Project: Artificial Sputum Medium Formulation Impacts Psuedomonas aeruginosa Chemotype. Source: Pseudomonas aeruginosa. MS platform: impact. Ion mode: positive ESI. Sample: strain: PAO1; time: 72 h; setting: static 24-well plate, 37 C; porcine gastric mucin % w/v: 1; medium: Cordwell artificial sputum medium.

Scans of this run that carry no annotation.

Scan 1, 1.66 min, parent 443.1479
| m/z | rel. int. |
|---|---|
| 233.0676 | 999 |
| 186.0333 | 145 |
| 108.0445 | 135 |
| 441.1431 | 128 |
| 254.1030 | 101 |
| 234.0712 | 93 |
| 124.0879 | 84 |
| 204.0443 | 54 |
| 156.0087 | 36 |
| 279.0933 | 35 |
| 137.0912 | 32 |
| 142.0852 | 28 |
| 255.1089 | 28 |
| 142.0083 | 25 |
| 145.0505 | 25 |
| 334.1125 | 22 |
| 182.0276 | 21 |
| 136.0758 | 21 |
| 332.1468 | 21 |
| 237.0313 | 19 |
| 108.8578 | 19 |
| 215.1301 | 19 |

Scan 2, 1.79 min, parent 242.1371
| m/z | rel. int. |
|---|---|
| 98.9753 | 999 |
| 110.0708 | 136 |
| 158.9981 | 134 |
| 140.0025 | 103 |
| 83.0612 | 100 |
| 99.9778 | 98 |
| 84.0459 | 92 |
| 197.1275 | 63 |
| 182.9706 | 62 |
| 195.0901 | 57 |
| 224.0927 | 55 |
| 84.0811 | 54 |
| 116.0667 | 52 |
| 223.0890 | 48 |
| 70.0667 | 44 |
| 116.9825 | 43 |
| 175.0997 | 42 |
| 180.0681 | 39 |
| 197.0683 | 36 |
| 93.0482 | 36 |
| 150.0570 | 34 |
| 86.0990 | 34 |

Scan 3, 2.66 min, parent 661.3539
| m/z | rel. int. |
|---|---|
| 213.1224 | 999 |
| 214.1248 | 117 |
| 454.2261 | 109 |
| 341.1443 | 108 |
| 656.3606 | 102 |
| 70.0664 | 68 |
| 428.2472 | 64 |
| 543.2821 | 63 |
| 544.3326 | 50 |
| 116.0713 | 44 |
| 628.3580 | 44 |
| 426.2351 | 44 |
| 227.1021 | 42 |
| 244.1304 | 42 |
| 258.1444 | 38 |
| 229.1164 | 37 |
| 472.2409 | 34 |
| 84.0818 | 33 |
| 129.1031 | 30 |
| 557.2933 | 28 |
| 429.2556 | 27 |
| 342.1478 | 27 |

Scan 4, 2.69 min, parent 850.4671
| m/z | rel. int. |
|---|---|
| 213.1221 | 999 |
| 638.3532 | 979 |
| 454.2308 | 753 |
| 525.2676 | 542 |
| 341.1452 | 519 |
| 850.4692 | 439 |
| 639.3548 | 431 |
| 666.3470 | 372 |
| 426.2339 | 196 |
| 358.1725 | 174 |
| 621.3227 | 171 |
| 455.2357 | 158 |
| 227.1023 | 148 |
| 667.3445 | 125 |
| 342.1471 | 104 |
| 214.1269 | 101 |
| 610.3521 | 96 |
| 735.4014 | 86 |
| 326.2080 | 81 |
| 509.2438 | 69 |
| 497.2733 | 65 |
| 508.2414 | 58 |

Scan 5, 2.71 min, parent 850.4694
| m/z | rel. int. |
|---|---|
| 213.1226 | 999 |
| 638.3507 | 807 |
| 454.2322 | 525 |
| 639.3536 | 383 |
| 525.2675 | 363 |
| 666.3447 | 317 |
| 341.1445 | 293 |
| 850.4707 | 278 |
| 426.2300 | 181 |
| 621.3195 | 177 |
| 610.3559 | 119 |
| 358.1728 | 117 |
| 455.2320 | 112 |
| 326.2107 | 107 |
| 526.2750 | 107 |
| 667.3561 | 100 |
| 735.4008 | 83 |
| 214.1277 | 82 |
| 385.1695 | 80 |
| 640.3666 | 70 |
| 227.1023 | 64 |
| 342.1519 | 61 |

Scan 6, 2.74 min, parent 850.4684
| m/z | rel. int. |
|---|---|
| 213.1227 | 999 |
| 638.3512 | 979 |
| 341.1447 | 577 |
| 454.2299 | 559 |
| 525.2689 | 412 |
| 639.3555 | 385 |
| 850.4731 | 335 |
| 666.3441 | 325 |
| 426.2384 | 270 |
| 455.2330 | 218 |
| 621.3234 | 198 |
| 508.2436 | 180 |
| 640.3593 | 174 |
| 214.1274 | 156 |
| 622.3265 | 151 |
| 227.1027 | 126 |
| 358.1703 | 122 |
| 667.3587 | 120 |
| 551.2830 | 112 |
| 610.3586 | 99 |
| 199.1067 | 92 |
| 116.0714 | 86 |

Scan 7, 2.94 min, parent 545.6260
| m/z | rel. int. |
|---|---|
| 213.1220 | 999 |
| 341.1438 | 480 |
| 227.1004 | 347 |
| 86.0974 | 287 |
| 70.0664 | 236 |
| 116.0709 | 233 |
| 129.1018 | 179 |
| 199.1098 | 173 |
| 454.2287 | 170 |
| 314.1704 | 139 |
| 258.1464 | 130 |
| 200.1365 | 99 |
| 229.1162 | 99 |
| 296.1160 | 97 |
| 102.0571 | 93 |
| 472.2364 | 85 |
| 226.1168 | 84 |
| 426.2340 | 84 |
| 157.1359 | 75 |
| 217.0844 | 75 |
| 197.1529 | 73 |
| 300.1534 | 73 |

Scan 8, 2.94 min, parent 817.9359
| m/z | rel. int. |
|---|---|
| 213.1225 | 999 |
| 214.1257 | 149 |
| 666.3453 | 85 |
| 341.1465 | 79 |
| 454.2310 | 65 |
| 116.0719 | 60 |
| 314.1728 | 55 |
| 70.0656 | 41 |
| 215.1275 | 41 |
| 711.8787 | 39 |
| 227.1023 | 38 |
| 313.1530 | 28 |
| 667.3525 | 28 |
| 785.3948 | 28 |
| 619.8112 | 26 |
| 655.3375 | 25 |
| 185.1248 | 25 |
| 426.2430 | 24 |
| 300.1543 | 24 |
| 542.2839 | 22 |
| 229.1193 | 22 |
| 670.3724 | 22 |

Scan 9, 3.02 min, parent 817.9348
| m/z | rel. int. |
|---|---|
| 213.1222 | 999 |
| 214.1242 | 127 |
| 341.1458 | 78 |
| 666.3467 | 78 |
| 116.0716 | 59 |
| 454.2288 | 45 |
| 185.1273 | 41 |
| 712.3849 | 41 |
| 86.0961 | 40 |
| 314.1720 | 39 |
| 667.3531 | 36 |
| 785.3983 | 34 |
| 655.3387 | 31 |
| 84.0813 | 30 |
| 670.3757 | 30 |
| 227.1038 | 29 |
| 300.1514 | 28 |
| 668.3430 | 26 |
| 711.8897 | 25 |
| 200.1382 | 25 |
| 358.1636 | 23 |
| 428.7172 | 22 |

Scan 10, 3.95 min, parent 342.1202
| m/z | rel. int. |
|---|---|
| 211.0852 | 999 |
| 210.0792 | 588 |
| 342.1202 | 476 |
| 212.0917 | 176 |
| 198.0761 | 162 |
| 298.0749 | 137 |
| 116.9884 | 80 |
| 328.1087 | 75 |
| 197.0685 | 66 |
| 98.9751 | 63 |
| 172.0428 | 60 |
| 206.0285 | 60 |
| 182.0822 | 58 |
| 159.0174 | 51 |
| 213.1011 | 47 |
| 99.9795 | 46 |
| 296.0839 | 45 |
| 297.0600 | 45 |
| 146.0233 | 42 |
| 299.0741 | 40 |
| 160.9884 | 38 |
| 225.0532 | 37 |

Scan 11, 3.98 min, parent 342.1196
| m/z | rel. int. |
|---|---|
| 211.0859 | 999 |
| 342.1198 | 420 |
| 210.0775 | 414 |
| 212.0916 | 159 |
| 197.0687 | 112 |
| 182.0831 | 108 |
| 203.0788 | 100 |
| 183.0881 | 81 |
| 328.1037 | 65 |
| 146.0266 | 60 |
| 213.0999 | 52 |
| 69.0350 | 39 |
| 161.0729 | 36 |
| 198.0768 | 36 |
| 298.1045 | 34 |
| 159.0526 | 34 |
| 298.0764 | 31 |
| 199.1451 | 30 |
| 174.0295 | 28 |
| 265.1687 | 28 |
| 195.0873 | 28 |
| 196.0632 | 27 |

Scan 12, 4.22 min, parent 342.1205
| m/z | rel. int. |
|---|---|
| 211.0847 | 999 |
| 210.0783 | 637 |
| 342.1201 | 525 |
| 212.0905 | 156 |
| 328.1049 | 116 |
| 182.0823 | 90 |
| 298.1157 | 59 |
| 327.0995 | 46 |
| 197.0727 | 43 |
| 163.0883 | 41 |
| 189.9507 | 38 |
| 89.0218 | 36 |
| 241.0769 | 35 |
| 183.0861 | 34 |
| 160.9849 | 29 |
| 196.0586 | 29 |
| 211.1284 | 27 |
| 198.0781 | 26 |
| 325.1220 | 26 |
| 311.1487 | 25 |
| 161.9933 | 24 |
| 260.9577 | 24 |

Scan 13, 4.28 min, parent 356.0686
| m/z | rel. int. |
|---|---|
| 207.0542 | 999 |
| 237.0316 | 557 |
| 219.0224 | 469 |
| 256.9634 | 363 |
| 179.0599 | 323 |
| 244.0420 | 297 |
| 208.0587 | 267 |
| 225.0640 | 265 |
| 253.0439 | 191 |
| 255.0903 | 136 |
| 98.9755 | 126 |
| 255.0469 | 109 |
| 238.0400 | 90 |
| 263.0146 | 74 |
| 314.9599 | 74 |
| 161.0990 | 71 |
| 210.0823 | 70 |
| 211.0898 | 66 |
| 262.0498 | 61 |
| 200.1217 | 58 |
| 209.0611 | 57 |
| 178.1276 | 53 |

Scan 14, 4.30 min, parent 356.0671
| m/z | rel. int. |
|---|---|
| 207.0543 | 999 |
| 219.0230 | 477 |
| 237.0335 | 369 |
| 253.0432 | 249 |
| 244.0390 | 246 |
| 208.0568 | 215 |
| 220.0247 | 150 |
| 263.0122 | 135 |
| 274.9727 | 126 |
| 179.0609 | 114 |
| 255.0881 | 113 |
| 211.0845 | 88 |
| 256.9656 | 87 |
| 225.0634 | 79 |
| 98.9749 | 70 |
| 210.0810 | 61 |
| 256.0971 | 58 |
| 180.0595 | 53 |
| 273.1046 | 50 |
| 272.9358 | 49 |
| 255.0444 | 48 |
| 132.0093 | 47 |

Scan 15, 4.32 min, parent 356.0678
| m/z | rel. int. |
|---|---|
| 207.0543 | 999 |
| 219.0213 | 615 |
| 253.0447 | 307 |
| 179.0599 | 260 |
| 237.0331 | 251 |
| 244.0380 | 203 |
| 256.9638 | 198 |
| 208.0587 | 115 |
| 220.0255 | 115 |
| 225.0657 | 103 |
| 263.0118 | 100 |
| 255.0881 | 86 |
| 181.0769 | 70 |
| 281.0242 | 70 |
| 98.9724 | 64 |
| 223.0136 | 58 |
| 245.0434 | 53 |
| 238.0396 | 49 |
| 274.9778 | 46 |
| 132.0110 | 43 |
| 210.0795 | 43 |
| 141.0147 | 38 |

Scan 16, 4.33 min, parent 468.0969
| m/z | rel. int. |
|---|---|
| 247.0458 | 999 |
| 253.0428 | 238 |
| 207.0536 | 237 |
| 244.0382 | 181 |
| 225.0644 | 145 |
| 219.0206 | 86 |
| 263.0108 | 64 |
| 237.0322 | 61 |
| 281.0218 | 31 |
| 208.0564 | 25 |
| 248.0504 | 24 |
| 220.0258 | 21 |
| 254.0445 | 17 |
| 226.0663 | 17 |
| 245.0428 | 16 |
| 255.0416 | 15 |
| 238.0359 | 15 |
| 356.0714 | 15 |
| 181.0745 | 14 |
| 264.0158 | 13 |
| 262.0508 | 12 |
| 443.0889 | 11 |

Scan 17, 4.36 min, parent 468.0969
| m/z | rel. int. |
|---|---|
| 247.0461 | 999 |
| 207.0535 | 199 |
| 244.0370 | 180 |
| 253.0426 | 172 |
| 225.0637 | 102 |
| 219.0208 | 91 |
| 237.0318 | 69 |
| 263.0110 | 65 |
| 248.0508 | 30 |
| 255.0424 | 28 |
| 208.0592 | 28 |
| 179.0593 | 24 |
| 281.0234 | 22 |
| 226.0665 | 20 |
| 356.0678 | 15 |
| 254.0470 | 14 |
| 264.0145 | 13 |
| 262.0507 | 12 |
| 299.0317 | 12 |
| 220.0235 | 11 |

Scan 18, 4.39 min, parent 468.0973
| m/z | rel. int. |
|---|---|
| 247.0460 | 999 |
| 253.0439 | 183 |
| 207.0551 | 161 |
| 244.0367 | 122 |
| 219.0208 | 95 |
| 225.0639 | 81 |
| 237.0319 | 71 |
| 248.0488 | 71 |
| 208.0580 | 46 |
| 235.0815 | 32 |
| 265.0641 | 31 |
| 263.0180 | 30 |
| 267.2461 | 29 |
| 148.0426 | 27 |
| 353.1646 | 26 |
| 402.0662 | 26 |
| 124.0882 | 25 |
| 131.0850 | 25 |
| 159.0271 | 25 |
| 222.9650 | 25 |
| 261.2578 | 23 |
| 262.0576 | 23 |

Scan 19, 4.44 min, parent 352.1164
| m/z | rel. int. |
|---|---|
| 352.1132 | 999 |
| 334.1051 | 436 |
| 182.0851 | 160 |
| 134.0977 | 144 |
| 313.1285 | 130 |
| 210.0812 | 108 |
| 159.0692 | 104 |
| 350.1003 | 102 |
| 148.0849 | 97 |
| 267.1252 | 94 |
| 335.1058 | 90 |
| 118.0621 | 81 |
| 81.0056 | 76 |
| 211.0880 | 76 |
| 312.1259 | 76 |
| 165.1263 | 71 |
| 242.8552 | 70 |
| 186.0021 | 69 |
| 207.1783 | 67 |
| 341.6509 | 66 |
| 324.0884 | 63 |
| 334.0832 | 62 |

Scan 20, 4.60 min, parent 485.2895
| m/z | rel. int. |
|---|---|
| 412.2836 | 999 |
| 337.2532 | 394 |
| 413.2858 | 226 |
| 430.2955 | 189 |
| 319.2432 | 186 |
| 209.1327 | 173 |
| 158.0805 | 124 |
| 227.1428 | 114 |
| 470.2922 | 107 |
| 213.1628 | 102 |
| 338.2578 | 100 |
| 227.1769 | 83 |
| 185.1316 | 78 |
| 225.1671 | 76 |
| 431.2982 | 69 |
| 320.2441 | 66 |
| 171.1162 | 55 |
| 211.1487 | 55 |
| 450.2271 | 52 |
| 414.2898 | 50 |
| 255.1720 | 50 |
| 456.2507 | 50 |

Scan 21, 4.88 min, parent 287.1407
| m/z | rel. int. |
|---|---|
| 175.0140 | 999 |
| 159.0660 | 492 |
| 268.0972 | 254 |
| 270.1844 | 245 |
| 240.2340 | 214 |
| 184.0745 | 155 |
| 146.9206 | 98 |
| 172.0785 | 98 |
| 228.2341 | 91 |
| 121.0726 | 85 |
| 175.0647 | 83 |
| 212.1068 | 81 |
| 95.0884 | 79 |
| 131.9475 | 73 |
| 110.0722 | 67 |
| 130.0630 | 66 |
| 142.0626 | 59 |
| 221.0442 | 58 |
| 181.0877 | 57 |
| 269.1026 | 56 |
| 201.0739 | 55 |
| 269.1722 | 55 |

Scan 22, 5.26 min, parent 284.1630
| m/z | rel. int. |
|---|---|
| 159.0670 | 999 |
| 158.0604 | 832 |
| 172.0743 | 689 |
| 284.1644 | 528 |
| 175.0614 | 507 |
| 184.0748 | 300 |
| 198.0898 | 300 |
| 160.0735 | 216 |
| 173.0788 | 144 |
| 132.0445 | 130 |
| 130.0658 | 102 |
| 183.0687 | 102 |
| 146.0632 | 98 |
| 202.0878 | 91 |
| 196.0759 | 86 |
| 145.0512 | 82 |
| 176.0675 | 80 |
| 242.1166 | 75 |
| 238.1218 | 75 |
| 162.0551 | 70 |
| 186.0549 | 69 |
| 144.0434 | 68 |

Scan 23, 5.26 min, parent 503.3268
| m/z | rel. int. |
|---|---|
| 244.1682 | 999 |
| 260.1632 | 853 |
| 245.1718 | 195 |
| 261.1668 | 105 |
| 242.1528 | 55 |
| 246.1761 | 32 |

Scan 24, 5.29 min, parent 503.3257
| m/z | rel. int. |
|---|---|
| 244.1682 | 999 |
| 260.1631 | 914 |
| 245.1717 | 231 |
| 261.1671 | 147 |
| 246.1773 | 19 |
| 242.1537 | 18 |
| 262.1698 | 14 |
| 243.1546 | 11 |

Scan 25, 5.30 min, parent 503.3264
| m/z | rel. int. |
|---|---|
| 244.1680 | 999 |
| 260.1631 | 793 |
| 245.1726 | 166 |
| 261.1670 | 148 |
| 242.1522 | 29 |
| 159.0688 | 19 |
| 243.1573 | 14 |
| 262.1696 | 14 |
| 246.1746 | 13 |

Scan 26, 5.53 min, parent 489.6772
| m/z | rel. int. |
|---|---|
| 333.1110 | 999 |
| 342.1159 | 457 |
| 319.0953 | 408 |
| 328.1009 | 218 |
| 268.0951 | 191 |
| 305.0808 | 146 |
| 314.0858 | 107 |
| 489.6769 | 107 |
| 334.1144 | 95 |
| 343.1205 | 68 |
| 280.0655 | 53 |
| 320.0984 | 48 |
| 298.0760 | 43 |
| 269.0991 | 33 |
| 370.0986 | 32 |
| 324.0546 | 19 |
| 315.0931 | 17 |
| 330.0972 | 16 |
| 306.0847 | 16 |
| 388.1078 | 15 |
| 316.0888 | 14 |
| 335.1094 | 14 |

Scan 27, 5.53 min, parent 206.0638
| m/z | rel. int. |
|---|---|
| 184.1097 | 999 |
| 185.1182 | 700 |
| 132.0092 | 554 |
| 158.0679 | 438 |
| 146.0627 | 423 |
| 72.9380 | 387 |
| 126.0176 | 350 |
| 131.0002 | 306 |
| 169.0884 | 306 |

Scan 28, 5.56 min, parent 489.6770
| m/z | rel. int. |
|---|---|
| 333.1113 | 999 |
| 342.1167 | 531 |
| 319.0954 | 299 |
| 328.1003 | 259 |
| 268.0956 | 217 |
| 305.0810 | 155 |
| 334.1164 | 131 |
| 314.0860 | 110 |
| 489.6773 | 109 |
| 343.1194 | 46 |
| 280.0654 | 46 |
| 388.1078 | 44 |
| 370.0961 | 43 |
| 269.0997 | 28 |
| 298.0750 | 27 |
| 320.1008 | 26 |
| 335.1089 | 26 |
| 329.1027 | 23 |
| 342.0658 | 23 |
| 316.0845 | 21 |
| 324.0537 | 18 |
| 306.0844 | 17 |

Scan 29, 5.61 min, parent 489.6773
| m/z | rel. int. |
|---|---|
| 333.1111 | 999 |
| 342.1167 | 539 |
| 319.0959 | 386 |
| 268.0958 | 280 |
| 328.1014 | 252 |
| 305.0803 | 160 |
| 314.0856 | 131 |
| 489.6771 | 108 |
| 334.1154 | 79 |
| 343.1203 | 62 |
| 370.0969 | 51 |
| 280.0630 | 50 |
| 269.1000 | 43 |
| 329.1052 | 41 |
| 320.1017 | 37 |
| 298.0755 | 31 |
| 336.1211 | 26 |
| 342.0660 | 22 |
| 388.1055 | 20 |
| 321.0930 | 16 |
| 335.1093 | 13 |
| 306.0819 | 12 |

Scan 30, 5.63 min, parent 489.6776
| m/z | rel. int. |
|---|---|
| 333.1107 | 999 |
| 342.1168 | 642 |
| 319.0975 | 312 |
| 314.0865 | 244 |
| 328.1002 | 237 |
| 305.0809 | 198 |
| 268.0961 | 169 |
| 489.6744 | 133 |
| 298.0769 | 115 |
| 280.0653 | 108 |
| 320.0977 | 93 |
| 333.1813 | 78 |
| 343.1266 | 75 |
| 412.1029 | 67 |
| 388.1029 | 60 |
| 370.0977 | 55 |
| 371.1060 | 49 |
| 384.0684 | 49 |
| 269.0959 | 40 |
| 270.0980 | 34 |
| 347.3228 | 33 |
| 413.1055 | 32 |
